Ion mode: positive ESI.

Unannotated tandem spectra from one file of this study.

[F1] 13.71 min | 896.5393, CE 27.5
146.9814 = 100.0; 86.0962 = 94.2; 645.4817 = 20.5

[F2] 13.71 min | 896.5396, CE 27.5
146.9815 = 100.0; 86.0962 = 66.8; 645.4827 = 19.7; 769.4711 = 13.6

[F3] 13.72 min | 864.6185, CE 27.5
184.0731 = 100.0; 86.0963 = 14.8; 124.9996 = 5.4; 60.0809 = 2.4

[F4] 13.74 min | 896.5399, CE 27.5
146.9814 = 100.0; 86.0962 = 86.6; 645.4856 = 25.4; 71.0728 = 12.4

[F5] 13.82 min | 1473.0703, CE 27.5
184.0730 = 100.0; 733.5550 = 9.0; 732.5517 = 8.9; 185.0765 = 7.9; 124.9996 = 6.6; 707.5391 = 2.1; 706.5353 = 2.0

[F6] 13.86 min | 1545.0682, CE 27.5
184.0729 = 100.0; 806.5665 = 18.2; 124.9995 = 7.5; 805.5521 = 3.8; 804.5493 = 3.3; 621.4835 = 3.1; 746.4789 = 2.6; 622.4872 = 2.6; 745.4755 = 2.5; 782.5670 = 2.3

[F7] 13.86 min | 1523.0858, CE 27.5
184.0730 = 100.0; 783.5703 = 10.4; 782.5671 = 9.0; 124.9996 = 7.5; 185.0764 = 7.3

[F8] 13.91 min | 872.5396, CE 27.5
146.9815 = 100.0; 86.0962 = 61.8

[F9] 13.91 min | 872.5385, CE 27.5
146.9815 = 100.0; 86.0962 = 85.6; 621.4797 = 29.5

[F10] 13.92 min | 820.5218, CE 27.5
184.0730 = 100.0; 86.0962 = 21.5; 124.9995 = 7.4; 60.0809 = 3.2; 162.9553 = 2.6; 198.0884 = 2.5

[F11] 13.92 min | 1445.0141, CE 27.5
184.0730 = 100.0; 124.9996 = 6.7; 706.5365 = 6.6; 782.5673 = 5.5; 185.0766 = 3.9

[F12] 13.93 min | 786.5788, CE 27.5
184.0731 = 100.0; 186.0775 = 43.5; 185.0766 = 40.3; 86.0962 = 19.8; 187.0809 = 10.2; 124.9996 = 7.7; 87.0995 = 7.1; 120.9659 = 6.6; 60.0809 = 4.5; 164.0080 = 3.8; 127.0038 = 3.0

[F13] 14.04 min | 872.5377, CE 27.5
146.9814 = 100.0; 86.0962 = 75.7; 621.4786 = 14.1

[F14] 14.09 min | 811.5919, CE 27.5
184.0731 = 100.0; 185.0766 = 31.6; 186.0775 = 30.3; 86.0963 = 20.3; 124.9996 = 9.4; 341.3045 = 7.5; 87.0996 = 5.9; 60.0810 = 4.7; 187.0809 = 4.7; 95.0856 = 3.5; 91.0540 = 3.3; 81.0697 = 3.3; 57.0702 = 2.5; 120.9659 = 2.3; 67.0541 = 2.0

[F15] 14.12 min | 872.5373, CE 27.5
146.9815 = 100.0; 86.0963 = 59.1; 98.3433 = 18.5

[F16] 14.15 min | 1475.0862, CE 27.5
184.0730 = 100.0; 759.5704 = 11.9; 758.5672 = 9.9; 185.0765 = 7.9; 124.9995 = 6.9

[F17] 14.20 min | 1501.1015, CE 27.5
184.0730 = 100.0; 759.5707 = 10.4; 758.5676 = 8.9; 185.0765 = 8.8; 124.9996 = 7.6

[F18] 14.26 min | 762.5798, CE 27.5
184.0731 = 100.0; 186.0775 = 47.1; 185.0766 = 45.8; 86.0962 = 20.5; 187.0808 = 11.7; 124.9996 = 7.9; 87.0995 = 7.7; 60.0809 = 4.3; 120.9659 = 3.3; 127.0039 = 3.2; 164.0079 = 2.6; 188.0825 = 2.1

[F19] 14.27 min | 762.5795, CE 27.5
184.0731 = 100.0; 186.0775 = 51.5; 185.0766 = 48.6; 86.0962 = 21.5; 187.0808 = 11.6; 87.0995 = 8.1; 124.9996 = 6.9; 60.0809 = 4.8; 120.9659 = 4.2; 127.0039 = 3.1; 164.0081 = 2.9; 188.0819 = 2.3

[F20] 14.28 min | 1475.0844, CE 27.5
184.0730 = 100.0; 759.5710 = 10.2; 758.5670 = 9.3; 185.0764 = 7.1; 124.9995 = 6.7

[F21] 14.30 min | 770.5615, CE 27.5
184.0730 = 100.0; 727.4654 = 18.3; 597.4838 = 10.8; 598.4871 = 10.4; 146.9814 = 8.4; 722.4793 = 8.2; 185.0765 = 8.1; 629.4867 = 7.7; 721.4760 = 7.1; 629.5421 = 6.2; 124.9995 = 5.9; 196.0729 = 5.9; 164.0079 = 5.5; 758.5675 = 5.4; 759.5704 = 5.3; 120.9658 = 4.2; 728.4692 = 4.0; 647.4974 = 2.6; 575.5024 = 2.3; 599.4896 = 2.2; 487.2203 = 2.1

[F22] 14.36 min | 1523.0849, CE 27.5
184.0730 = 100.0; 758.5673 = 17.6; 124.9996 = 7.0

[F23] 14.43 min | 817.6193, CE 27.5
184.0730 = 100.0; 86.0962 = 14.9; 185.0766 = 7.9; 124.9997 = 6.6; 60.0809 = 2.9

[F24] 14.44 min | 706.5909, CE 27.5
184.0730 = 100.0; 86.0962 = 11.0; 185.0767 = 6.0; 124.9996 = 4.6; 60.0809 = 2.3

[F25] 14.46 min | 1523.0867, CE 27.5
184.0729 = 100.0; 758.5672 = 18.7; 124.9995 = 6.8; 759.5704 = 2.3; 780.5490 = 2.1; 781.5524 = 2.0

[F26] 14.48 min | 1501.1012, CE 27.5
184.0730 = 100.0; 759.5706 = 10.3; 758.5674 = 9.3; 185.0765 = 8.1; 124.9996 = 7.7

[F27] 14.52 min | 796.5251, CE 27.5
184.0730 = 100.0; 86.0962 = 19.3; 222.0885 = 18.0; 124.9996 = 6.3; 60.0809 = 3.5; 162.9554 = 3.1; 185.0763 = 2.1

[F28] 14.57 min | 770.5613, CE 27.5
184.0730 = 100.0; 629.5400 = 35.9; 598.4863 = 9.4; 597.4835 = 8.1; 185.0764 = 7.7; 146.9814 = 6.7; 196.0729 = 6.6; 721.4745 = 6.1; 124.9995 = 5.6; 722.4792 = 5.4; 628.5347 = 5.1; 759.5716 = 4.4; 758.5689 = 3.9; 627.5323 = 3.3; 601.5173 = 3.0; 727.4642 = 2.9; 630.5444 = 2.5

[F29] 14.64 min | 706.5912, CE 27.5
184.0730 = 100.0; 86.0962 = 11.9; 185.0766 = 6.1; 124.9996 = 4.9; 60.0809 = 2.4

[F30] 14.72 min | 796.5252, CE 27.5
184.0731 = 100.0; 86.0963 = 17.0; 222.0887 = 6.6; 124.9996 = 6.3; 60.0809 = 3.3; 185.0768 = 2.5
